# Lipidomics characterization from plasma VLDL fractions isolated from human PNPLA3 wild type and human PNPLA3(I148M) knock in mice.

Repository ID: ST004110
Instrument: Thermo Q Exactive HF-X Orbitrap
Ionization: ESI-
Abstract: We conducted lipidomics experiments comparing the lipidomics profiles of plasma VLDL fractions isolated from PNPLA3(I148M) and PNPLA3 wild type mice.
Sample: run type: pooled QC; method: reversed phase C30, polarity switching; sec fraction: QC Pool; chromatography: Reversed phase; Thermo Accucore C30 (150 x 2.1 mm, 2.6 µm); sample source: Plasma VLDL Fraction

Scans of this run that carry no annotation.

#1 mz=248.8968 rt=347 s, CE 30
mz 248.9497 abund 1; mz 248.9735 abund 100; mz 249.0044 abund 1; mz 249.0481 abund 1.

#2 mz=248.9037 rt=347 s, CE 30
mz 248.9010 abund 1; mz 248.9433 abund 1; mz 248.9734 abund 100; mz 249.0044 abund 1.

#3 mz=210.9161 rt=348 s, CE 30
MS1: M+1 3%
mz 112.9845 abund 4; mz 116.9287 abund 100; mz 210.9162 abund 70.

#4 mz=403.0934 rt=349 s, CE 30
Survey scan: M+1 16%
mz 68.9735 abund 15; mz 78.9280 abund 17; mz 100.9326 abund 60; mz 115.9196 abund 100; mz 158.9748 abund 70; mz 222.0066 abund 51; mz 222.0222 abund 39.

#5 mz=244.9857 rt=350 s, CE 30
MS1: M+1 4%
mz 99.9245 abund 7; mz 112.9845 abund 2; mz 116.9276 abund 4; mz 118.9231 abund 80; mz 180.9888 abund 100; mz 186.8620 abund 2; mz 200.8588 abund 5; mz 201.8494 abund 4; mz 223.8012 abund 4.

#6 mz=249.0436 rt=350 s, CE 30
mz 248.9735 abund 100; mz 249.0044 abund 1; mz 249.0463 abund 1.

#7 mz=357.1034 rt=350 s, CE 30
mz 66.8832 abund 5; mz 66.8925 abund 4; mz 68.9945 abund 30; mz 80.0492 abund 4; mz 97.8798 abund 4; mz 99.9247 abund 18; mz 100.9249 abund 11; mz 102.1058 abund 5; mz 112.9845 abund 100; mz 115.9195 abund 6; mz 117.9279 abund 5; mz 121.0284 abund 7; mz 144.9419 abund 4; mz 317.0824 abund 4.

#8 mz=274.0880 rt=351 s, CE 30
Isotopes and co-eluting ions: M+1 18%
mz 59.0558 abund 33; mz 150.8108 abund 30; mz 179.8397 abund 62; mz 197.0395 abund 39; mz 223.8073 abund 100; mz 225.1372 abund 51.

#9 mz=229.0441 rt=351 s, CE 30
mz 68.9945 abund 24; mz 102.9280 abund 7; mz 112.9845 abund 91; mz 182.9881 abund 4; mz 196.9156 abund 100.

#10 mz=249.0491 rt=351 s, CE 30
mz 248.9435 abund 1; mz 248.9735 abund 100; mz 249.0045 abund 1; mz 249.0466 abund 1.

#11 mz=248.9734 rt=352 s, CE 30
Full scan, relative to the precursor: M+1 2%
mz 248.8986 abund 1; mz 248.9427 abund 1; mz 248.9735 abund 100; mz 249.0041 abund 1.

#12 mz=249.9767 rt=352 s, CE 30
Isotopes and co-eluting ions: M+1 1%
mz 87.9242 abund 1; mz 103.9192 abund 1; mz 160.9902 abund 1; mz 249.9769 abund 100.

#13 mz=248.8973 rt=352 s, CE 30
mz 248.9428 abund 1; mz 248.9735 abund 100; mz 248.9971 abund 1.

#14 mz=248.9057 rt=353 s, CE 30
mz 248.9031 abund 1; mz 248.9436 abund 1; mz 248.9735 abund 100; mz 249.0044 abund 1.

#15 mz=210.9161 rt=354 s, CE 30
mz 112.9843 abund 5; mz 116.9287 abund 100; mz 178.8579 abund 3; mz 210.9161 abund 68.

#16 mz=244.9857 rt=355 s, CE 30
mz 99.9247 abund 6; mz 116.9274 abund 2; mz 118.9231 abund 78; mz 180.9889 abund 100; mz 200.8588 abund 5; mz 201.8491 abund 3; mz 222.0147 abund 4; mz 222.0280 abund 3.

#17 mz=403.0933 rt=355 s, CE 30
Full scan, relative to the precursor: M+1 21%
mz 60.0246 abund 13; mz 89.1184 abund 12; mz 92.1305 abund 12; mz 100.9325 abund 70; mz 102.1197 abund 15; mz 115.9197 abund 100; mz 158.9748 abund 50; mz 223.2835 abund 52; mz 311.1219 abund 13; mz 320.8790 abund 14.

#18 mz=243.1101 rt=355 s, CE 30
mz 68.9946 abund 6; mz 87.0552 abund 4; mz 99.9247 abund 8; mz 112.9845 abund 25; mz 115.0503 abund 4; mz 115.9197 abund 5; mz 116.9277 abund 9; mz 146.9604 abund 7; mz 148.9558 abund 4; mz 159.1245 abund 4; mz 174.9554 abund 21; mz 184.8633 abund 40; mz 187.1194 abund 18; mz 196.9153 abund 14; mz 199.8505 abund 100; mz 202.8740 abund 24; mz 215.1146 abund 29; mz 228.9058 abund 10.

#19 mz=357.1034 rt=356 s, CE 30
mz 57.0094 abund 3; mz 63.9201 abund 3; mz 68.9945 abund 25; mz 72.9903 abund 4; mz 78.8840 abund 4; mz 95.9985 abund 4; mz 99.9246 abund 15; mz 100.9248 abund 6; mz 102.0154 abund 4; mz 102.1135 abund 4; mz 112.9845 abund 100; mz 116.9271 abund 4; mz 266.0706 abund 3; mz 318.9527 abund 6.

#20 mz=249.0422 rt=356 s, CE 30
mz 248.9429 abund 1; mz 248.9493 abund 1; mz 248.9735 abund 100; mz 248.9972 abund 1.

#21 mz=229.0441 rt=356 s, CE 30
mz 68.9945 abund 25; mz 102.9281 abund 6; mz 112.9845 abund 100; mz 182.9881 abund 4; mz 184.8636 abund 2; mz 196.9156 abund 95.

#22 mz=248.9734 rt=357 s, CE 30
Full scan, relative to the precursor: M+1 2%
mz 248.9439 abund 1; mz 248.9736 abund 100; mz 249.0045 abund 1.

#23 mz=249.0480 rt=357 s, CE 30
mz 248.9426 abund 1; mz 248.9494 abund 1; mz 248.9734 abund 100; mz 249.0037 abund 1; mz 249.0451 abund 1.

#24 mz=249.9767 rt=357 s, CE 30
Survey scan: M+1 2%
mz 87.9242 abund 1; mz 103.9191 abund 1; mz 160.9900 abund 1; mz 204.9806 abund 1; mz 212.9112 abund 1; mz 249.9769 abund 100.

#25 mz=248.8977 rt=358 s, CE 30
mz 248.9426 abund 1; mz 248.9494 abund 1; mz 248.9734 abund 100; mz 249.0037 abund 1; mz 249.0492 abund 1.

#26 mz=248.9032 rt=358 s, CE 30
mz 248.9010 abund 1; mz 248.9436 abund 1; mz 248.9735 abund 100; mz 249.0045 abund 1.

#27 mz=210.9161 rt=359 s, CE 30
mz 112.9845 abund 6; mz 116.9287 abund 100; mz 210.9163 abund 63.

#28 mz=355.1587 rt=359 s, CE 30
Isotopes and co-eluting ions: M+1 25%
mz 64.0760 abund 4; mz 64.0886 abund 4; mz 71.0577 abund 4; mz 75.0801 abund 3; mz 99.9246 abund 36; mz 100.9324 abund 15; mz 102.1232 abund 5; mz 112.9847 abund 4; mz 115.9196 abund 21; mz 116.9274 abund 100; mz 139.0305 abund 4; mz 143.1655 abund 4; mz 155.9365 abund 4; mz 207.8676 abund 4; mz 208.7601 abund 4; mz 311.1685 abund 6; mz 343.1586 abund 6; mz 355.1588 abund 77.

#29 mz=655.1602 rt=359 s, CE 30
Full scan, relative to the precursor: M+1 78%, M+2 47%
mz 60.8956 abund 19; mz 65.9078 abund 18; mz 65.9577 abund 17; mz 66.0213 abund 18; mz 91.0210 abund 100; mz 112.9846 abund 29; mz 115.9195 abund 29; mz 131.1683 abund 18; mz 158.9744 abund 19; mz 160.8654 abund 17; mz 173.8826 abund 21; mz 224.9030 abund 55; mz 225.1194 abund 26; mz 289.9839 abund 20.

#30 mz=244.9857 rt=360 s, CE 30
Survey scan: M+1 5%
mz 99.9248 abund 4; mz 116.9276 abund 4; mz 118.9231 abund 70; mz 180.9888 abund 100; mz 200.8583 abund 3; mz 201.8495 abund 3.

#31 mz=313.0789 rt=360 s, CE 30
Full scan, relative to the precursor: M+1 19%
mz 66.0896 abund 4; mz 68.9611 abund 4; mz 74.9895 abund 9; mz 82.0688 abund 4; mz 91.0209 abund 100; mz 93.0745 abund 4; mz 102.1224 abund 3; mz 112.9844 abund 4; mz 115.9197 abund 4; mz 144.9638 abund 52; mz 222.0217 abund 19.

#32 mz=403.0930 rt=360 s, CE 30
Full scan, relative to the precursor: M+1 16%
mz 75.0502 abund 17; mz 90.9999 abund 15; mz 100.9325 abund 100; mz 102.1225 abund 17; mz 107.0428 abund 16; mz 115.9196 abund 87; mz 116.9558 abund 18; mz 140.0831 abund 15; mz 158.9746 abund 69; mz 222.0091 abund 79; mz 222.0246 abund 35; mz 300.2036 abund 19.

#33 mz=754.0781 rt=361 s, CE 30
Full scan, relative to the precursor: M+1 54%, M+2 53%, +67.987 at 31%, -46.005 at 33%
mz 91.9883 abund 71; mz 218.8233 abund 90; mz 247.9638 abund 100; mz 274.7654 abund 80; mz 287.9433 abund 66; mz 295.1307 abund 83; mz 676.0663 abund 87.

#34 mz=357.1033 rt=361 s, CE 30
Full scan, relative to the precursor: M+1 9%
mz 68.9944 abund 20; mz 99.9246 abund 13; mz 100.9247 abund 9; mz 112.9845 abund 100; mz 123.8707 abund 4; mz 276.3308 abund 5; mz 300.6725 abund 5.

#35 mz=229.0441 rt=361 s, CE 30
mz 68.9945 abund 27; mz 102.9281 abund 5; mz 112.9845 abund 100; mz 182.9881 abund 4; mz 196.9156 abund 78.

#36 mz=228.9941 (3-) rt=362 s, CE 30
mz 68.9945 abund 14; mz 112.9845 abund 100; mz 182.9881 abund 5; mz 196.9155 abund 72.

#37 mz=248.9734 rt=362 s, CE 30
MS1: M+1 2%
mz 248.9433 abund 1; mz 248.9735 abund 100; mz 249.0045 abund 1; mz 249.0459 abund 1.

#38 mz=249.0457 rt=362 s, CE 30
mz 248.9426 abund 1; mz 248.9493 abund 1; mz 248.9735 abund 100; mz 248.9973 abund 1.

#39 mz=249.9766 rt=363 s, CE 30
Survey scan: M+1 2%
mz 103.9191 abund 1; mz 160.9899 abund 1; mz 204.9801 abund 1; mz 212.9100 abund 1; mz 249.9768 abund 100.

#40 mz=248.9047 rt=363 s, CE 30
mz 248.9044 abund 1; mz 248.9430 abund 1; mz 248.9494 abund 1; mz 248.9734 abund 100; mz 249.0042 abund 1.

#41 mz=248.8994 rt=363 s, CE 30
mz 248.9428 abund 1; mz 248.9493 abund 1; mz 248.9734 abund 100; mz 248.9971 abund 1.

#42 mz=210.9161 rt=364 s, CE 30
mz 112.9845 abund 7; mz 116.9287 abund 100; mz 178.8582 abund 3; mz 210.9161 abund 68.

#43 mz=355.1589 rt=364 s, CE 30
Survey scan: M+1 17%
mz 77.0787 abund 4; mz 84.9376 abund 8; mz 99.9247 abund 47; mz 100.9325 abund 13; mz 111.0026 abund 4; mz 115.9196 abund 26; mz 116.9275 abund 100; mz 118.9705 abund 5; mz 137.9493 abund 5; mz 153.0890 abund 4; mz 243.7391 abund 5; mz 355.1591 abund 80.

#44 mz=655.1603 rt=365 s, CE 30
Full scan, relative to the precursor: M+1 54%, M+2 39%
mz 52.9047 abund 10; mz 57.0187 abund 10; mz 64.0492 abund 10; mz 64.0857 abund 10; mz 75.9701 abund 9; mz 91.0209 abund 100; mz 112.9845 abund 23; mz 115.9196 abund 14; mz 165.0402 abund 25; mz 195.8432 abund 10; mz 212.0486 abund 9; mz 212.0981 abund 10; mz 223.0276 abund 14; mz 509.0977 abund 12.

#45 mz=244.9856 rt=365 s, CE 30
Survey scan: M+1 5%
mz 99.9248 abund 5; mz 116.9274 abund 3; mz 118.9231 abund 62; mz 180.9888 abund 100; mz 200.8587 abund 2; mz 201.8489 abund 2.

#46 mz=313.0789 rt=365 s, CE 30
mz 74.9896 abund 5; mz 91.0209 abund 100; mz 112.9846 abund 7; mz 144.9639 abund 30; mz 199.8519 abund 2; mz 223.1179 abund 6.

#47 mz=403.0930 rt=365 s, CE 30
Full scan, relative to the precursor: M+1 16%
mz 58.0162 abund 12; mz 100.9326 abund 65; mz 115.9197 abund 100; mz 158.9749 abund 68; mz 186.9074 abund 13; mz 222.0077 abund 21; mz 246.7988 abund 12; mz 260.2370 abund 14; mz 326.7108 abund 14.

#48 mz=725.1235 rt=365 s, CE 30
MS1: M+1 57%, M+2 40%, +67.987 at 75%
mz 63.8977 abund 68; mz 112.9847 abund 100; mz 225.1208 abund 84; mz 225.1313 abund 79; mz 297.8731 abund 78; mz 381.1916 abund 81; mz 509.8878 abund 73; mz 579.5945 abund 77; mz 607.7709 abund 81.

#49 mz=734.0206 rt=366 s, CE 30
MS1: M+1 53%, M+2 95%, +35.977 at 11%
mz 55.9435 abund 81; mz 74.9096 abund 79; mz 127.9891 abund 100; mz 178.8247 abund 93; mz 267.7794 abund 98; mz 428.7247 abund 94; mz 498.6746 abund 99.

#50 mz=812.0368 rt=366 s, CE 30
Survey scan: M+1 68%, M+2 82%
mz 65.8991 abund 58; mz 68.9945 abund 100; mz 108.0834 abund 75; mz 112.9846 abund 95; mz 118.0915 abund 58; mz 120.9126 abund 55; mz 238.9273 abund 76; mz 384.1530 abund 75; mz 506.5539 abund 89; mz 731.9208 abund 89.

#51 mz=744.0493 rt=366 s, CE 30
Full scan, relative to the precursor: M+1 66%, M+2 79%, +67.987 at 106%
mz 57.9771 abund 53; mz 81.9717 abund 43; mz 83.0083 abund 43; mz 93.9569 abund 48; mz 98.9279 abund 48; mz 162.8942 abund 49; mz 254.9369 abund 100; mz 259.8672 abund 45; mz 328.9590 abund 61; mz 344.8818 abund 57; mz 503.7718 abund 59; mz 694.5649 abund 48.

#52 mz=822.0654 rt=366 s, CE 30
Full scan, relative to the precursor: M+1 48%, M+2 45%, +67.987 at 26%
mz 63.8918 abund 20; mz 68.9946 abund 21; mz 112.9843 abund 100; mz 123.9602 abund 18; mz 125.0251 abund 17; mz 130.8231 abund 17; mz 176.8903 abund 21; mz 245.0285 abund 18; mz 325.9308 abund 21; mz 361.8596 abund 19; mz 374.7576 abund 19; mz 528.9543 abund 22; mz 692.7330 abund 20; mz 705.1808 abund 19; mz 803.7676 abund 25.

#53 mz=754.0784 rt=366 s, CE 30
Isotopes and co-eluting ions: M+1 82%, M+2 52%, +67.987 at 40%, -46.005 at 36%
mz 56.9049 abund 37; mz 99.9247 abund 48; mz 100.0886 abund 48; mz 161.1354 abund 41; mz 188.2024 abund 44; mz 204.0892 abund 42; mz 247.9635 abund 100; mz 283.8664 abund 48; mz 292.8789 abund 39; mz 359.4079 abund 48; mz 378.3470 abund 50; mz 399.6863 abund 46; mz 407.3816 abund 54; mz 432.7920 abund 51; mz 533.7623 abund 43; mz 604.6327 abund 43; mz 739.6812 abund 44.

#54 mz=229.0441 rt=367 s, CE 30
mz 68.9945 abund 26; mz 102.9280 abund 5; mz 112.9845 abund 100; mz 182.9881 abund 3; mz 196.9155 abund 70.

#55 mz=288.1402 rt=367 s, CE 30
mz 58.9424 abund 9; mz 74.9890 abund 10; mz 99.9247 abund 18; mz 100.9325 abund 19; mz 115.9198 abund 19; mz 116.9276 abund 14; mz 135.0828 abund 9; mz 158.9751 abund 11; mz 202.0300 abund 18; mz 223.7910 abund 26; mz 245.0854 abund 100; mz 247.9713 abund 11; mz 288.1411 abund 15.

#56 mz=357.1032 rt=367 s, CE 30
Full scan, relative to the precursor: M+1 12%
mz 68.9946 abund 19; mz 99.9246 abund 10; mz 100.9249 abund 6; mz 112.9845 abund 100; mz 116.9274 abund 4; mz 121.0285 abund 8; mz 174.2098 abund 4; mz 268.7556 abund 4; mz 315.8857 abund 4.

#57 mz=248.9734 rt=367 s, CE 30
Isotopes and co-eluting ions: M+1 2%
mz 248.9428 abund 1; mz 248.9735 abund 100; mz 248.9971 abund 1; mz 249.0446 abund 1.

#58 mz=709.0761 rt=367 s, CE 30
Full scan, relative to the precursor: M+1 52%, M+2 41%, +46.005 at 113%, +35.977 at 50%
mz 91.0209 abund 58; mz 225.1328 abund 34; mz 241.7457 abund 34; mz 247.9637 abund 100; mz 268.2267 abund 29; mz 329.9533 abund 29; mz 373.2230 abund 36; mz 412.8100 abund 28; mz 415.1655 abund 29.

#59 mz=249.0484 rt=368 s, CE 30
mz 248.9012 abund 1; mz 248.9435 abund 1; mz 248.9496 abund 1; mz 248.9734 abund 100; mz 249.0045 abund 1.

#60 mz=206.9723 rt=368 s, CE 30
mz 118.9920 abund 17; mz 162.9821 abund 100; mz 164.8949 abund 2; mz 174.8607 abund 3; mz 206.9724 abund 27.

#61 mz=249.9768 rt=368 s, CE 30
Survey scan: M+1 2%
mz 103.9190 abund 1; mz 160.9899 abund 1; mz 204.9801 abund 1; mz 249.9770 abund 100.

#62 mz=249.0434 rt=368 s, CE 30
mz 248.9026 abund 1; mz 248.9425 abund 1; mz 248.9493 abund 1; mz 248.9734 abund 100; mz 248.9972 abund 1.

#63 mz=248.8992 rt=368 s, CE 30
mz 248.9433 abund 1; mz 248.9495 abund 1; mz 248.9735 abund 100; mz 248.9971 abund 1; mz 249.0044 abund 1; mz 249.0457 abund 1.

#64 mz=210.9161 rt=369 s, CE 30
mz 112.9846 abund 6; mz 116.9288 abund 100; mz 178.8582 abund 2; mz 210.9162 abund 66.

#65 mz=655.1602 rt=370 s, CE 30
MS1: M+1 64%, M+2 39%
mz 55.0203 abund 15; mz 66.0450 abund 16; mz 91.0209 abund 100; mz 91.0823 abund 16; mz 100.9327 abund 30; mz 112.9846 abund 33; mz 115.9196 abund 24; mz 165.0406 abund 27; mz 172.0116 abund 21; mz 211.2437 abund 19; mz 310.3799 abund 20; mz 488.7975 abund 18; mz 493.3250 abund 17.

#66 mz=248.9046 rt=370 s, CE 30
mz 248.9434 abund 1; mz 248.9735 abund 100; mz 249.0043 abund 1.

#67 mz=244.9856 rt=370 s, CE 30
mz 99.9247 abund 4; mz 116.9276 abund 3; mz 118.9232 abund 71; mz 180.9889 abund 100; mz 200.8585 abund 3; mz 201.8493 abund 3; mz 212.9104 abund 2; mz 223.1340 abund 5.

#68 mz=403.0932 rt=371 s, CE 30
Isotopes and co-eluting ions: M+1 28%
mz 91.0817 abund 14; mz 94.8554 abund 13; mz 100.9326 abund 61; mz 115.9197 abund 100; mz 155.8649 abund 12; mz 158.9747 abund 45; mz 221.9991 abund 24; mz 222.0140 abund 57; mz 352.9274 abund 12.

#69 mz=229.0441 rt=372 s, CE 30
mz 68.9945 abund 25; mz 102.9281 abund 6; mz 112.9845 abund 100; mz 182.9881 abund 4; mz 196.9156 abund 93.

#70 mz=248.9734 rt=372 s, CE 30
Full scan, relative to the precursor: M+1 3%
mz 248.9735 abund 100; mz 249.0042 abund 1.

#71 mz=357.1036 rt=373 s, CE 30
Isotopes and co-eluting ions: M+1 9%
mz 68.9945 abund 27; mz 81.0769 abund 4; mz 86.8829 abund 3; mz 91.0837 abund 3; mz 99.9247 abund 11; mz 100.9250 abund 7; mz 112.9845 abund 100; mz 116.9278 abund 3; mz 185.0235 abund 3; mz 202.1234 abund 3; mz 251.1482 abund 4.

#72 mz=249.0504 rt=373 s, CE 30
mz 248.9050 abund 1; mz 248.9428 abund 1; mz 248.9495 abund 1; mz 248.9735 abund 100; mz 249.0039 abund 1.

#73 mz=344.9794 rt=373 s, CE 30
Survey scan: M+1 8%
mz 66.8915 abund 19; mz 66.9240 abund 19; mz 75.9435 abund 15; mz 79.1121 abund 18; mz 90.9927 abund 17; mz 225.1262 abund 22; mz 280.9836 abund 100; mz 339.1555 abund 18.

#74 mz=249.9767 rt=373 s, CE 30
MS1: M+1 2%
mz 103.9191 abund 1; mz 160.9898 abund 1; mz 204.9801 abund 1; mz 249.9768 abund 100.
